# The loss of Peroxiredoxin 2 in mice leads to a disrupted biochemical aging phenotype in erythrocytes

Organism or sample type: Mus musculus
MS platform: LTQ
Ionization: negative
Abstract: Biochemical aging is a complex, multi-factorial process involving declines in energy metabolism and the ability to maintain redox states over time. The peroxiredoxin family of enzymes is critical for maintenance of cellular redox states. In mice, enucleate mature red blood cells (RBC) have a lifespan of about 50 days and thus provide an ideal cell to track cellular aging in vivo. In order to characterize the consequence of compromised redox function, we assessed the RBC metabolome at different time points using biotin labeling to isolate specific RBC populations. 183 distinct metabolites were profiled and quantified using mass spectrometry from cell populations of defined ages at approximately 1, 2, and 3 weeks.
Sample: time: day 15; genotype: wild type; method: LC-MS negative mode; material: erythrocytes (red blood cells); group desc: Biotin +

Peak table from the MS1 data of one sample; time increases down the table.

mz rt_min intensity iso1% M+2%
424.2 5.30 5.7e3 - -
110.3 5.30 5.1e3 - -
467.4 5.30 4.9e3 - -
462.3 5.30 4.6e3 - -
523.3 5.30 3.7e3 - -
677.2 5.30 3.0e3 - -
538.6 5.30 2.4e3 - -
393.1 5.30 1.1e4 - -
398.3 5.30 1.0e4 - -
501.3 5.30 9.5e3 - -
543.3 5.30 8.1e3 - -
433.4 5.30 8.0e3 - -
434.4 5.30 6.4e3 - -
448.4 5.30 6.3e3 - -
535.9 5.30 6.1e3 - -
564.5 5.30 5.3e3 - -
821.6 5.30 5.2e3 - -
589.5 5.30 3.7e3 - -
608.5 5.30 3.5e3 - -
846.1 5.31 1.3e4 - -
457.3 5.31 1.2e4 - -
477.4 5.31 1.1e4 27 -
777.2 5.31 9.9e3 - -
282.4 5.31 9.4e3 - -
361.2 5.31 9.2e3 - -
358.6 5.31 8.7e3 - -
492.2 5.31 8.0e3 - -
263.2 5.31 6.6e3 - -
861.7 5.31 5.9e3 - -
497.0 5.31 5.6e3 - -
452.6 5.31 4.8e3 - -
148.1 5.31 4.5e3 - -
585.2 5.31 4.0e3 - -
127.1 5.31 3.9e3 - -
364.4 5.32 8.4e3 - -
392.2 5.32 6.3e3 - -
474.4 5.32 5.3e3 - -
857.6 5.32 3.1e3 - -
388.8 5.32 1.1e4 - -
490.3 5.32 7.1e3 - -
436.3 5.32 4.4e3 - -
691.2 5.32 4.1e3 - -
858.6 5.32 3.6e3 - -
266.3 5.33 1.1e4 - -
489.1 5.33 9.4e3 - -
692.3 5.33 6.7e3 - -
553.1 5.33 6.0e3 - -
237.2 5.33 4.0e3 - -
120.2 5.33 3.7e3 - -
463.4 5.33 3.7e3 - -
245.2 5.33 2.9e3 - -
631.2 5.34 8.8e3 - -
378.9 5.34 8.7e3 - -
419.1 5.34 7.5e3 - -
370.3 5.34 3.6e3 - -
195.2 5.34 3.6e3 - -
224.5 5.34 2.9e3 - -
342.3 5.34 1.3e4 - -
442.5 5.34 1.3e4 - -
381.0 5.34 1.1e4 - -
367.4 5.34 1.1e4 - -
348.3 5.34 9.9e3 - -
835.8 5.34 9.4e3 - -
859.9 5.34 9.3e3 - -
601.4 5.34 8.2e3 - -
846.5 5.34 8.1e3 - -
828.5 5.34 6.2e3 - -
408.2 5.34 5.8e3 - -
778.5 5.34 5.5e3 - -
587.6 5.34 4.9e3 - -
696.9 5.34 4.2e3 - -
886.9 5.34 3.4e3 - -
322.3 5.35 1.2e4 - -
513.2 5.35 1.1e4 - -
659.3 5.35 1.1e4 - -
363.1 5.35 1.1e4 - -
846.9 5.35 1.0e4 - -
290.2 5.35 9.7e3 - -
109.1 5.35 9.6e3 - -
574.3 5.35 9.5e3 42 -
658.1 5.35 8.8e3 - -
438.4 5.35 7.9e3 - -
884.0 5.35 7.8e3 - -
678.1 5.35 7.5e3 - -
485.3 5.35 7.3e3 - -
857.3 5.35 7.2e3 - -
870.1 5.35 6.9e3 - -
565.5 5.35 6.4e3 - -
612.3 5.35 5.3e3 - -
617.4 5.35 5.0e3 - -
286.5 5.35 3.9e3 - -
751.7 5.35 3.7e3 - -
865.2 5.35 2.7e3 - -
607.2 5.35 2.2e3 - -
376.3 5.36 1.0e4 - -
244.1 5.36 9.0e3 - -
424.5 5.36 8.1e3 - -
600.6 5.36 8.1e3 - -
844.4 5.36 7.8e3 - -
926.6 5.36 7.3e3 - -
153.2 5.36 7.2e3 - -
478.7 5.36 6.8e3 - -
731.6 5.36 6.7e3 - -
611.1 5.36 6.7e3 - -
484.1 5.36 6.0e3 - -
722.6 5.36 6.0e3 - -
580.2 5.36 4.7e3 - -
682.1 5.36 4.5e3 - -
710.3 5.36 4.2e3 - -
872.3 5.36 4.0e3 - -
771.9 5.36 3.5e3 - -
776.6 5.36 3.5e3 - -
667.4 5.36 3.3e3 - -
551.1 5.36 2.7e3 - -
516.8 5.36 9.7e3 - -
288.3 5.36 8.7e3 - -
654.5 5.36 8.5e3 - -
706.9 5.36 8.2e3 - -
131.1 5.36 8.0e3 - -
246.4 5.36 7.7e3 - -
822.5 5.36 7.3e3 - -
669.4 5.36 7.1e3 - -
498.2 5.36 6.7e3 - -
126.1 5.36 6.4e3 - -
824.7 5.36 5.5e3 - -
610.5 5.36 4.9e3 - -
308.4 5.36 4.4e3 - -
642.0 5.36 4.4e3 - -
130.1 5.36 4.1e3 - -
142.4 5.36 3.2e3 - -
194.3 5.36 2.6e3 - -
653.3 5.37 1.1e4 - -
373.3 5.37 8.2e3 - -
334.4 5.37 8.0e3 - -
674.2 5.37 7.4e3 - -
219.2 5.37 6.8e3 - -
496.3 5.37 6.3e3 - -
495.3 5.37 6.0e3 - -
493.3 5.37 5.7e3 - -
530.5 5.37 3.0e3 - -
686.5 5.37 2.8e3 - -
838.5 5.37 2.7e3 - -
804.1 5.37 2.4e3 - -
140.2 5.37 2.3e3 - -
265.3 5.37 1.2e4 - -
631.5 5.37 7.2e3 - -
461.1 5.37 6.1e3 - -
658.6 5.37 5.5e3 - -
602.1 5.37 4.0e3 - -
606.5 5.37 3.8e3 - -
196.4 5.37 3.2e3 - -
425.3 5.38 1.2e4 - -
424.3 5.38 7.2e3 - -
693.3 5.38 6.0e3 - -
621.8 5.38 6.0e3 - -
335.0 5.38 5.9e3 - -
458.2 5.38 4.7e3 - -
950.3 5.38 4.4e3 - -
501.3 5.38 4.3e3 - -
578.5 5.38 2.9e3 - -
554.6 5.38 2.7e3 - -
323.3 5.39 1.3e4 - -
328.5 5.39 1.2e4 - -
656.5 5.39 8.8e3 58 -
335.5 5.39 6.9e3 - -
376.9 5.39 5.7e3 - -
775.6 5.39 3.0e3 - -
724.4 5.39 2.6e3 - -
527.2 5.39 1.2e4 - -
287.2 5.39 7.9e3 - -
487.5 5.39 7.0e3 - -
720.5 5.39 6.2e3 66 -
273.3 5.39 6.0e3 - -
537.5 5.39 5.9e3 - -
428.0 5.39 5.5e3 - -
594.0 5.39 5.3e3 - -
116.2 5.39 4.4e3 - -
810.1 5.39 3.6e3 - -
409.1 5.40 1.2e4 - -
619.4 5.40 9.3e3 - -
389.2 5.40 8.5e3 - -
198.2 5.40 7.5e3 - -
366.3 5.40 6.6e3 - -
414.2 5.40 6.4e3 - -
634.3 5.40 6.1e3 - -
382.6 5.40 5.9e3 - -
617.8 5.40 5.2e3 - -
597.5 5.40 3.9e3 - -
740.6 5.40 3.4e3 - -
247.2 5.40 3.3e3 - -
681.4 5.40 3.2e3 - -
202.2 5.40 2.9e3 - -
154.2 5.40 2.5e3 - -
100.2 5.40 2.4e3 - -
494.7 5.40 8.8e3 - -
355.5 5.40 7.7e3 - -
314.3 5.40 7.0e3 - -
111.1 5.40 6.4e3 - -
595.4 5.40 5.9e3 - -
363.2 5.40 5.4e3 - -
609.6 5.40 4.8e3 - -
511.1 5.40 4.2e3 - -
354.7 5.41 1.3e4 - -
368.1 5.41 1.1e4 - -
676.3 5.41 8.4e3 - -
589.6 5.41 8.0e3 - -
393.2 5.41 7.9e3 - -
861.1 5.41 5.7e3 - -
503.3 5.41 5.4e3 - -
472.4 5.41 5.2e3 - -
616.9 5.41 4.8e3 - -
679.7 5.41 4.1e3 - -
178.2 5.41 3.5e3 - -
707.3 5.41 3.1e3 - -
495.8 5.42 9.0e3 - -
506.9 5.42 8.8e3 - -
419.4 5.42 8.4e3 - -
465.1 5.42 7.8e3 - -
144.2 5.42 7.2e3 - -
413.2 5.42 6.4e3 - -
235.2 5.42 6.3e3 - -
392.2 5.42 5.3e3 - -
521.5 5.42 5.2e3 - -
206.4 5.42 5.0e3 - -
548.2 5.42 4.7e3 - -
822.7 5.42 3.9e3 - -
622.4 5.42 3.6e3 - -
826.3 5.42 2.8e3 - -
388.9 5.42 1.0e4 - -
636.7 5.42 9.4e3 - -
601.0 5.42 8.6e3 - -
637.3 5.42 8.3e3 - -
467.4 5.42 7.5e3 - -
505.6 5.42 7.1e3 - -
373.7 5.42 6.2e3 - -
829.5 5.42 4.1e3 - -
849.3 5.42 3.6e3 - -
248.4 5.42 3.1e3 - -
226.1 5.42 3.1e3 - -
264.4 5.42 2.8e3 - -
450.4 5.42 2.6e3 - -
499.3 5.43 1.3e4 - -
353.4 5.43 1.1e4 - -
433.3 5.43 9.9e3 - -
678.6 5.43 8.9e3 - -
350.3 5.43 8.8e3 - -
582.8 5.43 8.7e3 - -
670.2 5.43 8.7e3 - -
677.9 5.43 7.8e3 - -
546.2 5.43 7.2e3 - -
361.2 5.43 6.4e3 - -
784.7 5.43 6.2e3 - -
723.7 5.43 5.1e3 - -
889.1 5.43 3.4e3 - -
690.3 5.44 1.2e4 - -
349.4 5.44 1.2e4 - -
431.2 5.44 1.0e4 - -
451.4 5.44 9.3e3 - -
582.1 5.44 9.0e3 - -
296.6 5.44 7.4e3 - -
810.6 5.44 7.3e3 - -
666.2 5.44 6.6e3 - -
362.4 5.44 6.3e3 - -
774.7 5.44 6.3e3 - -
478.4 5.44 6.0e3 - -
590.6 5.44 5.1e3 - -
611.2 5.44 3.2e3 - -
440.3 5.44 1.3e4 - -
457.3 5.44 1.2e4 - -
861.7 5.44 8.0e3 - -
680.3 5.44 7.9e3 - -
561.6 5.44 7.2e3 - -
421.4 5.44 7.1e3 - -
463.6 5.44 6.6e3 - -
555.4 5.44 6.0e3 - -
675.9 5.44 5.0e3 - -
193.1 5.44 4.7e3 - -
708.4 5.44 4.4e3 - -
504.1 5.44 4.3e3 - -
640.5 5.44 4.1e3 - -
526.6 5.44 3.8e3 - -
614.6 5.44 3.7e3 - -
579.0 5.44 3.6e3 - -
337.4 5.45 1.2e4 - -
519.6 5.45 1.2e4 - -
471.3 5.45 1.1e4 44 -
448.5 5.45 9.4e3 - -
689.7 5.45 9.2e3 - -
194.2 5.45 9.1e3 - -
671.0 5.45 7.2e3 - -
223.2 5.45 4.7e3 - -
570.4 5.45 4.5e3 - -
399.2 5.45 1.2e4 - -
375.0 5.45 8.8e3 - -
414.1 5.45 8.5e3 - -
387.3 5.45 7.7e3 - -
415.2 5.45 6.1e3 - -
667.7 5.45 6.0e3 - -
487.2 5.45 4.4e3 - -
716.2 5.45 4.1e3 - -
869.2 5.45 4.0e3 - -
170.2 5.45 3.9e3 - -
237.1 5.45 3.4e3 - -
701.6 5.45 3.4e3 - -
860.8 5.46 7.0e3 - -
360.7 5.46 5.8e3 - -
154.2 5.46 5.2e3 - -
390.3 5.46 4.5e3 - -
578.2 5.46 3.9e3 - -
674.3 5.46 3.9e3 - -
746.4 5.46 3.0e3 - -
534.0 5.46 2.7e3 - -
690.8 5.47 1.2e4 - -
693.7 5.47 8.0e3 - -
416.3 5.47 7.7e3 - -
391.4 5.47 6.2e3 - -
478.9 5.47 4.9e3 - -
811.5 5.47 2.8e3 - -
506.4 5.47 1.2e4 - -
805.4 5.47 1.2e4 - -
373.3 5.47 1.1e4 - -
454.5 5.47 1.1e4 - -
632.5 5.47 1.0e4 - -
505.2 5.47 9.4e3 - -
573.4 5.47 8.3e3 - -
549.5 5.47 8.2e3 - -
689.3 5.47 6.9e3 - -
664.5 5.47 6.8e3 - -
444.1 5.47 5.3e3 - -
322.6 5.47 5.2e3 - -
681.2 5.47 4.5e3 - -
604.8 5.47 4.5e3 - -
118.3 5.47 4.2e3 - -
210.2 5.47 3.7e3 - -
724.4 5.47 3.3e3 - -
652.7 5.48 1.2e4 - -
150.1 5.48 1.0e4 - -
529.2 5.48 8.8e3 - -
463.2 5.48 8.1e3 - -
777.7 5.48 6.7e3 - -
275.2 5.48 6.2e3 - -
181.2 5.48 6.1e3 - -
852.6 5.48 4.8e3 - -
892.6 5.48 3.7e3 - -
826.5 5.48 3.6e3 - -
412.3 5.48 3.3e3 - -
569.5 5.48 3.2e3 - -
633.8 5.49 1.3e4 - -
134.2 5.49 1.1e4 - -
845.3 5.49 8.7e3 - -
896.4 5.49 7.7e3 - -
469.7 5.49 7.3e3 - -
766.5 5.49 6.9e3 - -
108.1 5.49 6.8e3 - -
178.4 5.49 6.3e3 - -
532.4 5.49 5.9e3 - -
368.6 5.49 5.5e3 - -
177.2 5.49 5.2e3 - -
493.5 5.49 5.0e3 - -
414.6 5.49 3.9e3 - -
630.4 5.49 3.3e3 - -
586.4 5.49 3.0e3 - -
514.5 5.49 2.7e3 - -
835.8 5.49 1.3e4 - -
701.1 5.49 1.0e4 - -
382.4 5.49 9.9e3 - -
596.4 5.49 9.5e3 - -
552.8 5.49 8.5e3 - -
558.5 5.49 8.0e3 - -
666.0 5.49 7.8e3 - -
773.4 5.49 7.4e3 - -
882.2 5.49 7.1e3 - -
587.4 5.49 6.9e3 - -
180.2 5.49 6.6e3 - -
261.2 5.49 6.5e3 - -
767.1 5.49 6.2e3 - -
793.8 5.49 5.4e3 - -
821.6 5.49 5.3e3 - -
388.4 5.49 5.2e3 - -
709.4 5.49 4.6e3 - -
194.2 5.49 3.9e3 - -
894.6 5.49 3.8e3 - -
687.9 5.49 3.4e3 - -
387.7 5.49 3.3e3 - -
609.1 5.49 2.8e3 - -
160.2 5.49 2.5e3 - -
719.5 5.50 1.1e4 - -
354.3 5.50 1.0e4 - -
871.0 5.50 9.9e3 58 -
328.5 5.50 9.8e3 - -
374.3 5.50 9.4e3 - -
584.2 5.50 9.4e3 - -
857.9 5.50 9.1e3 - -
903.7 5.50 8.6e3 - -
455.6 5.50 7.9e3 - -
342.5 5.50 7.9e3 - -
606.8 5.50 7.0e3 - -
188.3 5.50 5.4e3 - -
468.1 5.50 5.4e3 - -
162.2 5.50 5.0e3 - -
